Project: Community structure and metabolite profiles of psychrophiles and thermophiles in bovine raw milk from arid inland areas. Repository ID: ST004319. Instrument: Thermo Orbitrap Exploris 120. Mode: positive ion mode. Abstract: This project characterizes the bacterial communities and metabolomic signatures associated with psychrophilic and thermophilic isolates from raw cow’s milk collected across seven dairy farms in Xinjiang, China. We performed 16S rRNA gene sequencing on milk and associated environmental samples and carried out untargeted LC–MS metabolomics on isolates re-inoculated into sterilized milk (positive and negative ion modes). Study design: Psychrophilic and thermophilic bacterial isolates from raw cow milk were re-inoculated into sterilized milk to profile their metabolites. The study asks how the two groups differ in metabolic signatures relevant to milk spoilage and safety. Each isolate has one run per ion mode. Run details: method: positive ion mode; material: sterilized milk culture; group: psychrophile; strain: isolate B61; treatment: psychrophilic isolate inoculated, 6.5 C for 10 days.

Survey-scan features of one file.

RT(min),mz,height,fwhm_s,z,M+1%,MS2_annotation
5.86,460.270,1.0e7,3,1,29,C26H38NO6+
5.86,432.239,7.2e6,3,1,27,C24H34NO6+
5.86,851.398,2.6e6,2,1,50,
5.86,453.168,1.3e6,3,1,25,
5.86,846.443,5.4e5,2,1,60,
5.86,119.086,5.3e5,2,1,8,
5.87,330.337,6.4e6,3,1,22,C20H44NO2+
5.87,124.087,2.6e6,9,-,-,C6H10N3+
5.90,256.228,1.0e6,4,1,16,C15H30NO2+
5.90,110.020,9.5e5,7,-,-,
5.90,346.332,8.8e5,2,1,25,
5.90,286.311,2.1e6,3,1,20,
5.91,111.519,1.9e6,2,1,5,
5.91,278.209,5.2e5,3,-,-,
5.92,323.147,1.1e6,5,1,15,
5.92,399.326,5.3e5,3,1,31,
5.94,376.314,1.1e6,3,2,54,
5.95,242.285,7.9e5,3,1,21,C16H36N+
5.96,288.254,1.9e6,2,1,20,Lauryl diethanolamide; C16H33NO3 [M+H]+
5.98,437.194,5.2e6,3,-,-,C24H30NaO6+
5.98,415.212,4.2e6,3,1,26,
5.98,851.399,5.1e5,2,1,52,
5.98,314.306,4.9e5,3,1,21,C19H40NO2+
5.98,238.217,5.8e5,3,1,20,C15H28NO+
5.98,344.316,8.5e5,3,1,27,
5.98,183.081,5.7e5,3,1,16,C13H10O [M+H]+
5.99,493.282,9.4e5,3,1,32,
5.99,515.264,5.9e5,2,1,29,
6.01,111.519,1.6e6,8,1,4,
6.02,256.300,1.4e6,3,1,17,C17H38N+
6.03,751.620,8.3e5,3,1,51,
6.03,376.314,3.5e6,3,2,44,
6.05,332.332,7.5e5,2,1,28,C23H42N+
6.08,100.011,7.3e5,1,-,-,
6.09,270.316,8.4e5,3,1,22,
6.10,177.128,1.6e6,3,1,12,C12H17O+
6.10,100.011,8.0e5,3,-,-,
6.10,110.020,7.2e5,6,-,-,
6.11,195.102,1.0e7,2,1,12,
6.11,518.406,5.4e5,2,1,38,
6.11,679.416,4.9e5,2,1,40,
6.11,167.071,3.2e6,2,1,10,
6.12,193.123,6.5e5,4,1,14,C12H17O2+
6.12,111.020,1.8e6,6,-,-,
6.15,302.269,1.2e6,3,1,17,C17H36NO3+
6.17,100.012,6.4e5,2,-,-,
6.18,860.469,1.4e6,2,1,50,
6.18,838.487,6.9e5,3,1,58,
6.18,223.064,7.6e5,2,-,-,
6.18,297.083,5.2e5,2,1,22,
6.20,111.020,1.6e6,4,-,-,
6.20,200.973,5.0e5,89,-,-,
6.21,440.410,1.9e7,2,1,27,C27H54NO3+
6.21,358.369,1.1e7,3,1,24,C22H48NO2+
6.22,484.437,1.1e6,2,1,31,C29H58NO4+
6.24,111.020,1.4e6,3,-,-,
6.24,374.363,1.2e6,2,1,24,
6.24,251.201,9.5e5,2,1,22,C16H27O2+
6.24,269.212,6.2e5,2,1,18,
6.25,314.342,2.4e6,3,1,24,
6.26,306.243,2.0e6,3,1,23,C19H32NO2+
6.27,379.337,4.5e6,38,-,-,C28H43+
6.28,380.340,1.3e6,40,-,-,
6.28,338.321,1.0e6,14,-,-,
6.29,253.180,3.8e6,3,1,14,C15H25O3+
6.29,197.118,7.8e5,3,1,13,C11H17O3+
6.29,342.337,5.7e5,3,1,33,
6.30,200.201,2.1e6,3,1,15,
6.31,338.342,1.7e8,17,1,25,C22H44NO+
6.31,270.316,2.1e6,4,1,21,C18H40N+
6.31,321.316,1.8e6,16,1,22,C22H41O+
6.32,540.427,4.1e6,2,1,35,C31H58NO6+
6.32,675.677,5.7e5,10,-,-,
6.33,111.020,1.2e6,6,-,-,
6.33,110.020,1.5e6,6,-,-,
6.33,291.196,1.4e6,2,1,22,C18H27O3+
6.33,276.160,1.4e6,2,1,19,C16H22NO3+
6.33,886.488,9.1e5,2,1,53,
6.34,908.469,1.6e6,3,1,56,
6.34,315.196,1.1e6,4,1,22,1;4a-dimethyl-9-oxo-7-propan-2-yl-3;4;10;10a-tetrahydro-2H-phenanthrene-1-carboxylic acid; C20H26O3 [M+H]+
6.36,110.020,2.1e6,1,-,-,
6.36,144.982,1.5e6,25,-,-,
6.37,284.332,9.2e6,4,1,22,C19H42N+
6.37,338.363,9.5e5,17,-,-,
6.37,459.356,7.4e5,3,1,31,
6.38,223.989,9.8e5,87,-,-,
6.40,334.275,1.5e6,3,1,23,C21H36NO2+
6.40,374.267,6.2e5,2,1,20,
6.41,476.299,3.0e6,2,1,35,
6.41,399.359,1.1e6,5,1,29,
6.43,298.347,6.9e6,4,1,21,C20H44N+
6.45,312.363,9.0e5,4,-,-,C21H46N+
6.46,284.295,1.0e7,8,1,19,
6.46,271.227,6.0e5,5,1,23,
6.53,235.170,6.9e6,3,1,16,
6.53,326.379,7.6e5,3,1,27,
6.53,204.139,1.3e6,2,1,15,
6.54,468.442,1.4e7,3,1,32,
6.54,249.185,3.1e6,3,1,18,C16H25O2+
6.54,312.254,1.4e6,3,1,18,C18H34NO3+
6.54,512.468,8.7e5,3,1,42,C31H62NO4+
6.54,759.574,4.9e5,50,-,-,
6.58,316.285,1.6e6,3,1,22,
6.58,883.358,5.3e5,2,1,39,
6.62,365.137,5.3e6,4,1,22,
6.62,414.359,9.9e5,3,1,23,C24H48NO4+
6.62,388.213,4.8e5,4,1,28,
6.63,346.311,1.4e6,7,1,27,
6.63,163.076,1.1e6,4,1,12,C10H11O2+
6.63,221.154,5.1e5,3,1,19,C14H21O2+
6.63,343.154,5.0e5,3,1,26,
6.64,399.251,7.4e5,3,1,18,
6.65,368.426,7.7e5,3,1,25,
6.66,457.287,1.2e6,6,1,28,
6.66,502.345,6.4e5,6,1,31,
6.66,479.269,6.1e5,6,1,41,
6.66,969.396,6.1e5,2,1,50,
6.67,554.443,6.8e5,2,1,34,
6.68,219.175,1.4e6,2,1,16,C15H23O+
6.68,311.314,8.5e5,6,-,-,
6.68,538.144,5.6e5,11,-,-,
6.68,568.458,3.5e6,3,1,37,C33H62NO6+
6.70,521.118,9.4e5,11,1,46,
6.70,310.311,3.5e6,6,-,-,
6.70,374.249,8.9e5,7,1,34,
6.70,266.248,7.2e5,4,1,21,C17H32NO+
6.70,431.353,6.8e5,28,-,-,C28H47O3+
6.72,185.081,5.3e5,3,-,-,
6.73,383.205,2.7e7,3,1,20,
6.73,361.223,9.2e6,3,1,21,Tributyl citrate; C18H32O7 [M+H]+
6.73,406.281,3.6e6,3,1,24,
6.73,259.154,1.6e6,3,1,12,C13H23O5+
6.73,743.420,7.9e5,2,1,47,
6.73,378.249,1.8e6,3,1,21,
6.75,575.504,2.4e6,54,-,-,C37H67O4+
6.75,312.363,2.0e6,5,1,26,C21H46N+
6.76,691.511,1.0e6,21,-,-,
6.76,693.527,5.1e5,19,1,28,
6.77,551.504,9.5e5,56,1,46,C35H67O4+
6.77,728.567,5.0e5,11,-,-,
6.77,673.481,3.0e6,62,1,40,C37H69O8P [M+H]+
6.77,576.508,9.4e5,70,-,-,
6.77,330.301,9.2e5,3,1,20,
6.77,578.523,6.2e5,54,-,-,
6.77,279.160,3.4e7,3,1,18,C16H23O4+
6.77,149.024,2.7e7,3,1,9,C8H5O3+
6.77,205.086,1.4e7,3,1,13,
6.77,306.119,2.6e6,2,2,37,
6.77,675.496,1.0e6,52,-,-,C37H71O8P [M+H]+
6.77,326.633,7.7e5,2,2,46,
6.77,318.043,7.2e5,4,-,-,
6.77,786.601,6.5e5,48,1,40,PC 36:2; C44H84NO8P [M+H]+
6.77,788.617,6.1e5,57,-,-,PC 36:1; C44H86NO8P [M+H]+
6.78,208.070,2.3e6,3,2,26,
6.79,692.523,1.2e6,36,-,-,PE 32:0; C37H74NO8P [M+H]+
6.79,180.038,8.2e5,4,-,-,
6.79,813.685,6.9e5,73,-,-,SM 42:2;O2; C47H93N2O6P [M+H]+
6.80,111.020,2.1e6,9,-,-,
6.81,326.379,1.3e6,6,1,31,
6.81,758.570,1.1e6,51,-,-,PC 34:2; C42H80NO8P [M+H]+
6.82,340.359,9.9e5,14,1,30,
6.82,537.167,5.1e5,28,-,-,
6.82,397.384,1.1e6,23,-,-,
6.82,718.538,6.6e5,39,1,50,C39H77NO8P+
6.82,453.335,5.3e5,22,-,-,
6.83,111.020,2.5e6,2,-,-,
6.83,175.016,7.0e5,5,-,-,
6.84,214.217,1.0e6,3,-,-,C13H28NO+
6.86,283.264,5.7e5,4,-,-,
6.87,324.327,1.4e6,9,1,27,
6.89,113.964,2.1e6,35,-,-,
6.90,272.259,3.0e6,10,1,20,NAE 14:0; C16H33NO2 [M+H]+
6.90,536.166,9.9e5,35,-,-,
6.91,170.118,8.0e5,3,-,-,C9H16NO2+
6.91,226.159,6.7e5,3,-,-,
6.91,172.133,6.7e5,3,-,-,
6.91,561.112,5.0e5,3,1,40,
6.92,109.522,5.0e5,30,-,-,
6.93,110.522,1.0e6,40,-,-,
6.93,852.405,5.4e5,1,-,-,
6.94,284.295,4.7e7,5,1,19,
6.94,228.233,1.5e6,3,1,22,C14H29NO [M+H]+
6.94,376.322,9.6e5,5,1,35,
6.94,367.263,5.8e5,29,-,-,
6.94,400.719,4.8e5,8,2,48,
6.95,474.326,7.0e5,16,-,-,
6.95,946.743,7.7e5,5,-,-,
6.96,109.022,8.5e5,34,-,-,
6.96,299.259,5.2e5,3,-,-,
6.97,396.457,5.4e5,4,-,-,
6.97,678.479,4.9e5,3,1,44,
6.97,125.090,1.4e6,22,-,-,
6.98,590.427,8.3e5,3,1,36,
6.98,726.463,6.7e5,11,-,-,
6.98,420.731,6.1e5,21,2,69,
6.98,634.453,5.7e5,3,1,44,
6.99,172.133,1.1e6,3,-,-,C9H18NO2+
7.00,188.128,5.0e5,2,-,-,
7.01,312.327,1.8e7,8,1,22,C20H42NO+
7.01,546.400,7.5e5,2,1,32,
7.02,507.330,7.0e5,4,-,-,
7.02,502.374,6.8e5,4,-,-,
7.04,403.233,4.9e7,3,1,23,
7.04,329.160,1.1e7,3,1,21,
7.04,827.441,8.3e6,2,1,48,
7.04,448.291,3.5e6,3,1,27,
7.04,361.223,3.0e6,2,1,16,Tributyl citrate; C18H32O7 [M+H]+
7.04,456.169,1.7e6,2,1,27,
7.04,273.097,1.6e6,3,-,-,C12H17O7+
7.04,503.158,1.2e6,2,1,23,
7.04,850.623,9.9e5,1,-,-,
7.04,249.593,8.8e5,3,2,27,
7.04,217.035,8.7e5,2,-,-,
7.04,852.208,8.0e5,3,-,-,
7.04,851.815,7.8e5,3,-,-,
7.04,185.081,6.8e5,2,-,-,
7.04,259.154,6.4e5,3,-,-,
7.04,157.013,6.2e5,2,-,-,
7.04,862.031,5.7e5,1,-,-,
7.04,270.107,5.5e5,3,-,-,
7.04,129.018,5.3e5,1,-,-,
7.04,375.252,4.8e5,3,-,-,
7.04,425.215,1.8e8,3,1,23,
7.04,493.202,1.1e6,3,1,22,
7.04,430.193,6.3e5,2,2,47,
7.04,419.278,5.6e5,4,1,37,
7.04,213.076,5.1e5,3,-,-,
7.04,441.190,4.9e5,3,-,-,
7.05,336.327,5.7e6,5,1,24,
7.05,397.347,6.6e5,11,-,-,
7.05,463.304,5.8e5,4,-,-,
7.05,368.389,8.3e5,22,-,-,
7.06,851.019,7.0e5,3,-,-,
7.06,228.232,9.2e5,3,-,-,
7.07,479.263,2.1e6,3,1,29,
7.07,203.180,1.3e6,3,1,19,C15H23+
7.07,457.281,8.3e5,3,1,32,
7.07,400.217,8.2e5,21,-,-,
7.07,360.327,7.7e5,5,1,29,
7.07,299.314,5.4e5,5,-,-,
7.08,295.173,1.1e6,3,1,22,C17H27O2S+
7.08,507.272,8.1e6,3,1,33,
7.08,502.317,6.3e6,3,1,35,
7.08,485.290,5.9e6,3,1,31,C29H41O6+
7.08,530.348,4.1e6,3,1,42,C31H48NO6+
7.08,298.311,2.5e6,6,-,-,C19H40NO+
7.08,528.333,9.9e5,3,1,42,
7.08,308.259,7.6e5,3,1,26,
7.09,381.352,9.6e5,13,1,35,
7.10,482.370,6.7e5,6,-,-,
7.10,438.343,5.3e5,5,-,-,
7.11,443.299,8.1e5,7,1,33,
7.11,487.324,7.0e5,5,1,30,
7.11,399.272,6.6e5,6,-,-,
7.11,526.396,6.4e5,5,1,35,
7.11,847.419,5.1e5,3,-,-,
7.12,200.201,4.8e5,3,-,-,
7.14,474.827,5.0e5,11,-,-,
7.15,688.523,9.8e5,5,-,-,
7.15,582.474,5.8e5,3,1,59,
7.16,693.479,5.8e5,5,1,38,
7.19,310.311,4.5e6,5,1,20,
7.19,644.495,1.8e6,6,1,36,
7.19,605.424,1.3e6,7,1,35,
7.19,649.450,1.1e6,5,1,34,
7.19,600.469,2.3e6,7,-,-,
7.22,556.443,3.0e6,5,1,39,
7.22,561.398,2.0e6,5,1,29,
7.22,601.472,8.2e5,7,-,-,
7.22,368.426,5.1e5,9,-,-,
7.23,199.170,7.3e5,2,-,-,
7.23,111.117,6.0e5,3,-,-,
7.24,517.372,1.8e6,6,1,35,
7.24,340.394,4.1e6,11,1,26,
7.24,512.416,3.0e6,6,1,33,
7.24,336.327,2.3e6,4,1,27,
7.24,263.237,1.4e6,3,1,22,
7.24,732.548,6.1e5,3,1,40,
7.25,280.264,1.6e7,3,1,20,
7.25,430.380,7.4e5,19,-,-,
7.26,688.523,9.2e5,3,-,-,
7.26,344.316,8.1e5,3,1,24,
7.27,463.131,3.0e6,3,1,43,
7.27,480.158,1.1e6,3,1,39,
7.27,297.083,8.9e5,3,-,-,
7.27,326.379,5.6e5,14,-,-,
7.27,485.113,4.2e6,3,1,42,
7.27,445.121,2.3e6,3,1,33,
7.27,371.102,1.7e6,3,1,35,
7.27,223.064,9.0e5,4,-,-,
7.28,304.264,5.4e5,3,-,-,
7.28,322.275,1.9e6,3,1,25,C20H36NO2+
7.28,635.149,1.0e6,5,1,40,
7.28,631.194,8.1e5,5,-,-,
7.28,863.619,5.0e5,4,-,-,
7.28,628.196,4.6e6,5,1,58,
7.30,633.151,2.7e6,5,1,54,
7.30,630.194,2.0e6,5,-,-,
7.33,355.414,8.4e5,10,-,-,
7.33,369.262,6.2e5,7,-,-,
7.34,429.319,3.5e6,3,1,28,
7.34,473.346,3.0e6,3,1,26,
7.34,354.410,3.0e6,10,-,-,
7.34,468.390,2.4e6,3,1,33,
7.34,424.364,1.9e6,3,1,25,
7.34,850.425,7.2e5,2,-,-,
7.34,228.232,6.3e5,3,-,-,
7.34,862.032,4.9e5,2,-,-,
7.35,363.311,9.1e5,3,-,-,C20H43O5+
7.36,385.293,3.1e6,4,1,21,
7.36,380.338,1.3e6,4,-,-,
7.36,341.267,2.9e6,3,1,22,
7.36,336.311,8.0e5,4,1,29,
7.37,319.285,1.2e6,3,1,18,Triethylene Glycol Monododecyl Ether; C18H38O4 [M+H]+
7.38,781.762,5.0e5,6,-,-,
7.40,352.321,1.5e6,3,1,30,
7.40,374.303,1.2e6,3,1,26,
7.41,370.332,5.2e5,3,-,-,
7.42,501.341,1.3e6,7,-,-,
7.42,413.288,1.2e6,8,1,25,
7.42,540.411,8.8e5,7,-,-,
7.42,545.367,7.0e5,8,-,-,
7.42,863.223,6.6e5,3,-,-,
7.42,584.438,6.2e5,7,-,-,
7.42,660.291,5.5e5,3,-,-,
7.42,408.333,5.1e5,8,-,-,
7.42,427.246,4.9e5,3,-,-,
7.42,692.550,4.9e5,3,-,-,
7.42,654.333,1.7e6,3,1,43,
7.42,682.364,5.7e5,3,1,42,
7.43,637.306,2.5e6,3,1,37,
7.43,457.313,1.4e6,7,-,-,
7.43,659.288,1.3e6,3,-,-,
7.43,496.385,9.6e5,7,-,-,
7.44,452.359,8.5e5,8,-,-,
7.45,548.302,6.9e5,3,1,34,
7.45,553.257,1.1e6,3,1,33,
7.45,531.275,9.0e5,3,1,35,
7.45,576.333,6.8e5,2,1,35,
